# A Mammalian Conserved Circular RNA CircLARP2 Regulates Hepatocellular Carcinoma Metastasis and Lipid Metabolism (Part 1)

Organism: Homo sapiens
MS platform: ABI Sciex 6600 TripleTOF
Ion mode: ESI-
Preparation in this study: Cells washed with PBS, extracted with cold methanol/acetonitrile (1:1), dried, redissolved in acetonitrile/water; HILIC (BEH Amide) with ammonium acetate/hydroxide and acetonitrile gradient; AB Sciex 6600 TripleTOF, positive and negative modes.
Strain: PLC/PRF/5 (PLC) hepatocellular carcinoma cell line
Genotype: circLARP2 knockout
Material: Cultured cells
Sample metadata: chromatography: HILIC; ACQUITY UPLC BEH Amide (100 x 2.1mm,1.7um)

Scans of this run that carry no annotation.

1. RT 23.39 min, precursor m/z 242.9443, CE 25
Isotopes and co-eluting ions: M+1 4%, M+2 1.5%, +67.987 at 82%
mass: 146.9608,174.9559
relative abundance: 26,100

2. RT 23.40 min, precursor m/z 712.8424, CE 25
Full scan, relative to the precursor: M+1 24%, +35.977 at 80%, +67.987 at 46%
mass: 112.9850,128.8593,144.1892,174.9562,304.9154,337.2497,372.9053,508.8178,652.7397
relative abundance: 16,7,7,24,100,7,18,10,8

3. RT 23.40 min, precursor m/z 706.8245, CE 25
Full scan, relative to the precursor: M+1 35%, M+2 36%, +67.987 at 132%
mass: 90.9156,112.9846,174.9555,218.1196,256.0842,304.9151,418.8957,434.8727,502.8649
relative abundance: 7,26,18,9,8,100,9,77,11

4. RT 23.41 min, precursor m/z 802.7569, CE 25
mass: 92.0607,112.9850,132.8330,214.8751,216.1241,437.4226
relative abundance: 51,100,53,53,96,57

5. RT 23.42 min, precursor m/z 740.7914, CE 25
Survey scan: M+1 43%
mass: 112.9852,174.9559,182.1659,217.9525
relative abundance: 100,49,57,56

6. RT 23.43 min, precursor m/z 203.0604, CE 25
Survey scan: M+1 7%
mass: 114.9384,118.9656,158.9976,161.0130,203.0604
relative abundance: 6,11,5,100,24

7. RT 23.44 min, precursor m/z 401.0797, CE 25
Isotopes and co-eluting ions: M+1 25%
mass: 112.9850,124.8785,174.9554,213.8031,213.8261,248.9009,264.8761,264.9391,313.0988,331.1097,332.9999,357.0892
relative abundance: 95,18,35,42,38,29,27,30,22,100,32,74

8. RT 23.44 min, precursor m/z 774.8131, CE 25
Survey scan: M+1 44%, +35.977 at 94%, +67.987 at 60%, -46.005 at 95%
mass: 112.9849,174.9559,264.8114,301.9055,304.9142,385.6694,434.8721,482.3105,502.8662,527.5322
relative abundance: 42,15,14,21,86,16,100,14,23,15

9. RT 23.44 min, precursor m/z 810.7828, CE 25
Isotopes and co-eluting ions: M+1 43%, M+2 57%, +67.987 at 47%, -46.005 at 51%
mass: 95.1195,110.1443,112.9850,408.8757,538.8350
relative abundance: 34,35,76,45,100

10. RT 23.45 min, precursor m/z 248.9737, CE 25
mass: 112.9849,180.9126,248.9740
relative abundance: 89,36,100

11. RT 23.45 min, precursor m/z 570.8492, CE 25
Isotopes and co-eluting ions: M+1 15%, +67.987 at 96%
mass: 174.9559,213.6657,304.9152,434.8753
relative abundance: 39,11,100,36

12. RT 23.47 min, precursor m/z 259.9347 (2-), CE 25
mass: 77.1648,105.0998,178.7070,191.9464,205.1222,215.6007,221.8437,233.3036
relative abundance: 6,6,6,100,6,12,6,7

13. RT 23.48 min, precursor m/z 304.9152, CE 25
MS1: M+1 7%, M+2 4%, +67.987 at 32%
mass: 146.9608,174.9559
relative abundance: 17,100

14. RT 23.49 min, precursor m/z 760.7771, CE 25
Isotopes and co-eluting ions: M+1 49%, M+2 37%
mass: 91.9961,112.9857,213.7832,213.8060,294.0487,301.9450,379.0430,492.6971,574.8711,708.4424
relative abundance: 37,100,88,76,46,73,39,43,45,39

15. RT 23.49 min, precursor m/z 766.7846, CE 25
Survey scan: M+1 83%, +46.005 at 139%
mass: 112.9851,148.1707,174.9560,216.9433,240.0849,299.7860,450.2281,679.1627
relative abundance: 100,47,46,46,47,45,50,51

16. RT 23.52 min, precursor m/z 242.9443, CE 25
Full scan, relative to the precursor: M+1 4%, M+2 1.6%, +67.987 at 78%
mass: 146.9608,174.9559
relative abundance: 26,100

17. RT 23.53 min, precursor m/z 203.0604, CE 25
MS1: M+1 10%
mass: 114.9380,118.9657,156.9992,158.9977,161.0129,203.0604
relative abundance: 6,10,4,5,100,21

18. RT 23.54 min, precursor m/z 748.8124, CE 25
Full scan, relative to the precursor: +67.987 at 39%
mass: 77.0746,103.9414,112.9848,131.8419,174.9567,278.9134,375.4583,408.8773,476.8611,580.5059
relative abundance: 17,17,59,19,20,27,21,100,60,23

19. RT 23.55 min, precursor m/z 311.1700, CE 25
mass: 146.9606,174.9559,282.8805,311.1702
relative abundance: 9,100,6,4

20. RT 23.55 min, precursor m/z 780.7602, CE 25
mass: 85.0597,104.9288,112.9844,174.9563,217.9493,304.9152,349.1388,372.9026,440.8944
relative abundance: 15,14,28,30,15,100,16,18,17

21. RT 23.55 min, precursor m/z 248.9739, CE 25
mass: 112.9849,180.9126,248.9740
relative abundance: 87,34,100

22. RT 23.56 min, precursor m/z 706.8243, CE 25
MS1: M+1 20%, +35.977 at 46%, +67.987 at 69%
mass: 112.9848,174.9554,288.9403,303.8728,304.9159,353.7809,434.8745,464.9643,502.8680
relative abundance: 30,22,16,9,100,9,98,9,13

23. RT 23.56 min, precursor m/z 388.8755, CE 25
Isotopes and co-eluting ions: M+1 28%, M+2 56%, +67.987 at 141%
mass: 174.9559,176.0543,183.8937,188.9621,217.9478,252.9095,276.8972,304.9168
relative abundance: 100,6,6,6,6,12,10,6

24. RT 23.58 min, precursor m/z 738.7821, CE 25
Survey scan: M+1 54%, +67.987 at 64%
mass: 75.9091,102.9557,112.9851,129.9744,214.8714,466.8365,581.8187,718.2146
relative abundance: 40,52,100,47,72,76,47,45

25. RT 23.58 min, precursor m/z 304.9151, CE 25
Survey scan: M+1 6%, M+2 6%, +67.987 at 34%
mass: 146.9607,174.9559
relative abundance: 18,100

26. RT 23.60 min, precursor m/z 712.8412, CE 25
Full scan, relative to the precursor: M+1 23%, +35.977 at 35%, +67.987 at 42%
mass: 112.9848,154.0659,174.9552,207.7770,214.1081,301.9041,304.9153,372.9050,440.8286,508.8134,704.1956
relative abundance: 25,8,13,8,18,8,100,24,12,16,9

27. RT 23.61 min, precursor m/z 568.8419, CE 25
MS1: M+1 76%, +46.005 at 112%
mass: 105.0417,109.0452,148.0906,174.9552,216.0403,278.9145,296.8852,304.9155,481.7094
relative abundance: 34,38,36,62,65,55,100,35,36

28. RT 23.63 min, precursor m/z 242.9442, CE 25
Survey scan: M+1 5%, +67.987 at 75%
mass: 146.9608,174.9559
relative abundance: 26,100

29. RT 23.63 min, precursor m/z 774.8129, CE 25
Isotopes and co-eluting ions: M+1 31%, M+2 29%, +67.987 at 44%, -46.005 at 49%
mass: 94.1151,102.9565,112.9852,144.1241,153.8988,174.9554,176.8766,216.9578,302.1872,304.9128,375.3241,434.8735,502.8633
relative abundance: 21,18,47,18,22,19,19,27,21,83,19,100,21

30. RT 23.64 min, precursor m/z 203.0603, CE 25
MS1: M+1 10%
mass: 114.9379,118.9655,158.9972,161.0130,203.0604
relative abundance: 7,8,5,100,24

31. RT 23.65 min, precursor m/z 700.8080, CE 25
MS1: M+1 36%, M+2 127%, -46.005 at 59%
mass: 102.9566,112.9849,174.9562,214.0297,214.0496,278.9158,301.9073,304.9152,434.8729,564.8353,666.0905
relative abundance: 19,48,42,32,23,22,22,100,48,25,18

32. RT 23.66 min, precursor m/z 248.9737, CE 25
mass: 112.9849,180.9123,180.9237,248.9740
relative abundance: 78,27,9,100

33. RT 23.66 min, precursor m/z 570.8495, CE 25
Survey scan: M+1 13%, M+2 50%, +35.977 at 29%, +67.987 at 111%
mass: 112.9848,174.9559,304.9149,366.8987,434.8738,534.6897
relative abundance: 4,33,100,4,39,4

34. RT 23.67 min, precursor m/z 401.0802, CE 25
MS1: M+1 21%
mass: 112.9850,121.0430,174.9555,213.7600,248.9014,264.8773,264.9388,305.8952,306.2908,313.1002,331.1097,339.7242,357.0888,380.9737
relative abundance: 100,14,30,44,29,26,19,16,15,42,66,16,54,16

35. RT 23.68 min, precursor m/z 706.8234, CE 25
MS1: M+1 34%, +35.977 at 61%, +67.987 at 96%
mass: 112.9850,126.8801,137.0225,174.9569,215.9568,235.2682,304.9154,305.1460,434.8746,517.3848,522.3582
relative abundance: 27,11,9,29,11,11,97,10,100,12,11

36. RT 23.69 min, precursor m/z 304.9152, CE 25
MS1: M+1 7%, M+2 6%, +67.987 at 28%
mass: 146.9608,174.9559
relative abundance: 16,100

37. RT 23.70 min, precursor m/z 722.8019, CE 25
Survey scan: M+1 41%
mass: 112.9847,174.9567,194.1386,203.2411,209.9228,213.7694,304.9146,382.8721,434.8748,450.8659
relative abundance: 50,23,15,17,13,45,100,18,17,16

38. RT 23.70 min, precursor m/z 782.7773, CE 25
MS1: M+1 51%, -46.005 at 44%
mass: 84.6302,102.9563,174.9565,214.3887,377.5362,447.9426
relative abundance: 63,69,78,100,65,73

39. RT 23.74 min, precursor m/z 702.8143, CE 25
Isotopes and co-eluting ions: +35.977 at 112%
mass: 112.9848,174.9565,219.9068,278.9169,294.8864,304.9149
relative abundance: 88,93,45,100,81,94

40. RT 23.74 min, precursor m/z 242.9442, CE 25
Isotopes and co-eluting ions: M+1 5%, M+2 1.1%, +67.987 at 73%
mass: 146.9608,174.9559
relative abundance: 28,100

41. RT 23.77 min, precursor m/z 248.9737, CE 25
mass: 112.9850,180.9126,180.9233,248.9740
relative abundance: 98,36,10,100

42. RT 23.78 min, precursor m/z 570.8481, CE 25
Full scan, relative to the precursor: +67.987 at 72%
mass: 174.9559,215.0956,304.9150,366.9002,434.8763
relative abundance: 39,7,100,5,32

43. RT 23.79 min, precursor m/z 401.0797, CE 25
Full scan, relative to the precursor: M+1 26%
mass: 76.0802,112.9850,174.9556,180.9728,215.2022,248.9025,264.8752,264.9366,286.9622,311.8140,313.1007,331.1101,333.0055,357.0892
relative abundance: 20,71,26,22,36,33,21,33,21,20,60,100,24,78

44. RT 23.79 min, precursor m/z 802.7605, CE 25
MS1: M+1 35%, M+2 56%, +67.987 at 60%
mass: 112.9852,185.8774,214.9936,235.9793,301.9117,530.8060
relative abundance: 47,32,100,33,55,53

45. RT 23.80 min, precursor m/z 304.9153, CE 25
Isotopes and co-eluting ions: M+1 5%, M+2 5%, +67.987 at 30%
mass: 146.9608,174.9559
relative abundance: 17,100

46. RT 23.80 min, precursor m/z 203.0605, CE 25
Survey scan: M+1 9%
mass: 114.9379,118.9654,156.9989,158.9973,161.0129,203.0601
relative abundance: 6,10,4,4,100,24

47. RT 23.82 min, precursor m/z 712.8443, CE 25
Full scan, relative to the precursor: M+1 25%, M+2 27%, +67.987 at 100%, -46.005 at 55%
mass: 112.9852,160.1056,174.9564,183.1493,304.9153,331.1154,343.2454,372.9031,440.8314,440.8911,470.3742,494.9722,508.8259,546.4061
relative abundance: 17,6,27,6,100,8,7,16,10,9,7,7,11,7

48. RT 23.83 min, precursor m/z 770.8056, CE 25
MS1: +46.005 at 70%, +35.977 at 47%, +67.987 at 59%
mass: 83.9316,99.1042,112.9849,172.8146,174.9562,217.9666,271.0101,278.9137,294.8869,304.9154,547.4494,592.0423
relative abundance: 41,50,100,43,46,50,42,70,50,76,52,47

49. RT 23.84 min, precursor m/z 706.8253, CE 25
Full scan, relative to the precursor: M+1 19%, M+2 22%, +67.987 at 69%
mass: 112.9851,174.9554,216.0476,304.9156,333.1071,373.3563,434.8739
relative abundance: 22,23,12,100,10,10,90

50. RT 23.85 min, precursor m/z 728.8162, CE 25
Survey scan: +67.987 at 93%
mass: 102.9564,112.9847,173.9958,174.9556,242.9436,301.9051,304.9146,388.8917,726.8735
relative abundance: 32,91,26,47,38,36,100,51,33

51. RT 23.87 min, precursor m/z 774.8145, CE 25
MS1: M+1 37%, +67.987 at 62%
mass: 103.9268,112.9854,128.9368,184.9856,214.0841,214.1057,304.9126,306.2382,434.8740,444.7687
relative abundance: 18,53,17,15,32,30,77,18,100,18

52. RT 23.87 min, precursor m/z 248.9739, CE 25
mass: 112.9849,180.9124,180.9237,248.9740
relative abundance: 100,35,10,99

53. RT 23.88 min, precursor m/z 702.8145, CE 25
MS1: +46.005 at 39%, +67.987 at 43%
mass: 102.9557,112.9848,114.8580,115.8679,119.9746,181.2354,214.0301,214.0538,228.1608,278.9146,294.8868,304.9161,346.9023,430.8689,445.2736,468.8740,692.3683
relative abundance: 70,97,38,38,40,43,78,74,42,82,70,100,51,49,40,46,47

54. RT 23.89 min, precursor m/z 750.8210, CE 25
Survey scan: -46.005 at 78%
mass: 112.9848,158.9785,162.0802,214.7490,214.7697,301.9475,410.8730,479.7866,687.2158
relative abundance: 79,42,47,54,100,50,53,48,45

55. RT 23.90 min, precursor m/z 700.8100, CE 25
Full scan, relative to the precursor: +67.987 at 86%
mass: 112.9851,174.9555,304.9160,321.7615,434.8744
relative abundance: 63,42,100,21,45

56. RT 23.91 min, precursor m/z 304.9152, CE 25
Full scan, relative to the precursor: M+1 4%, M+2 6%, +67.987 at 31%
mass: 146.9608,174.9559
relative abundance: 17,100

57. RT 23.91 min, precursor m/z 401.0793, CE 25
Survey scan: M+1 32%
mass: 112.9847,174.9556,180.9729,214.9471,248.9063,264.8754,264.9381,307.0302,313.0991,331.1122,357.0900
relative abundance: 93,33,24,38,27,24,42,22,57,100,79

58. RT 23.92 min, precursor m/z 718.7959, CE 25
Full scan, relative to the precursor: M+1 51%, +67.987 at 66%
mass: 112.9853,174.9564,242.9445,304.9182,310.9318,344.4064,352.0149,446.8424
relative abundance: 94,72,100,57,52,33,30,49

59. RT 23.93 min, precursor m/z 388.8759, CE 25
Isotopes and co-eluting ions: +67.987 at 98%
mass: 146.9607,174.9561,214.2036,214.2256,222.1424,240.0411,252.9120,276.8973,301.9057
relative abundance: 9,100,10,11,5,5,8,10,8

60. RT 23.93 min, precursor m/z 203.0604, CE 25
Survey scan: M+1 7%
mass: 114.9381,118.9657,158.9975,161.0129,203.0599
relative abundance: 7,9,5,100,22

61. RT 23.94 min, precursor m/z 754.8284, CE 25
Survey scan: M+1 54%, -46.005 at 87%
mass: 95.1159,98.9967,112.9851,135.1327,138.9342,150.0448,174.9561,278.9168,304.9167,346.9033,354.8509,414.8927,482.8157
relative abundance: 28,28,72,29,30,36,39,100,36,49,37,84,58

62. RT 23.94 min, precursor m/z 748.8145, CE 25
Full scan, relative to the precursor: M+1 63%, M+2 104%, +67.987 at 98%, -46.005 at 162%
mass: 102.9565,112.9853,259.9135,292.1945,408.8738,476.8611,714.2551
relative abundance: 21,38,18,16,100,46,21

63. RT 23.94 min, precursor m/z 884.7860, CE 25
mass: 112.9851,217.9516,263.0778,371.3337,408.8767,476.8636
relative abundance: 100,52,54,56,96,72
